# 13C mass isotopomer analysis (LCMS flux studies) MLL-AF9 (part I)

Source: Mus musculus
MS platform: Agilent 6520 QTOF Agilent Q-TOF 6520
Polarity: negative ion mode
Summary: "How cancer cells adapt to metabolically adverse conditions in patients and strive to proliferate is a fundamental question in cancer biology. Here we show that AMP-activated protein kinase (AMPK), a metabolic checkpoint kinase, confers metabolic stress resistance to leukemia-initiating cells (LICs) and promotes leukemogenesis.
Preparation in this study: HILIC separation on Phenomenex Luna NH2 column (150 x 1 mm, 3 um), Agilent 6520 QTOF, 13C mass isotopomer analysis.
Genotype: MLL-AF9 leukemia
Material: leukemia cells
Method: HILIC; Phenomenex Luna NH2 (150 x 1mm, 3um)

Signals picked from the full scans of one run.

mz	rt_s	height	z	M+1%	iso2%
459.365	136	4.0e3	1	38	-
615.523	136	3.0e3	-	-	-
422.792	136	2.5e3	-	-	-
616.540	136	2.2e3	-	-	-
674.581	136	2.2e3	-	-	-
717.582	136	2.1e3	-	-	-
828.571	136	2.0e3	-	-	-
647.594	136	1.8e3	-	-	-
577.123	136	1.7e3	-	-	-
121.031	136	1.5e3	-	-	-
675.550	136	1.3e3	-	-	-
619.504	136	1.3e3	-	-	-
451.162	137	5.4e3	-	-	-
710.611	137	4.2e3	-	-	-
695.173	137	4.1e3	1	55	62
614.558	137	4.0e3	-	-	-
640.575	137	3.9e3	-	-	-
617.502	137	3.7e3	-	-	-
575.113	137	3.2e3	-	-	-
712.611	137	2.9e3	-	-	-
424.791	137	2.8e3	-	-	-
704.580	137	2.7e3	-	-	-
715.593	137	2.4e3	-	-	-
249.158	137	2.4e3	-	-	-
749.583	137	2.3e3	-	-	-
385.061	137	2.3e3	-	-	-
589.168	137	2.2e3	1	55	78
275.104	137	2.2e3	-	-	-
713.585	137	2.1e3	-	-	-
386.830	137	1.7e3	-	-	-
719.583	137	1.6e3	-	-	-
471.108	137	1.5e3	-	-	-
428.784	137	1.4e3	-	-	-
553.192	137	1.3e3	-	-	-
239.126	138	4.6e3	-	-	-
469.119	138	2.5e3	-	-	-
311.111	138	1.9e3	-	-	-
725.496	138	1.6e3	-	-	-
195.138	138	1.3e3	-	-	-
713.187	139	4.3e3	1	54	64
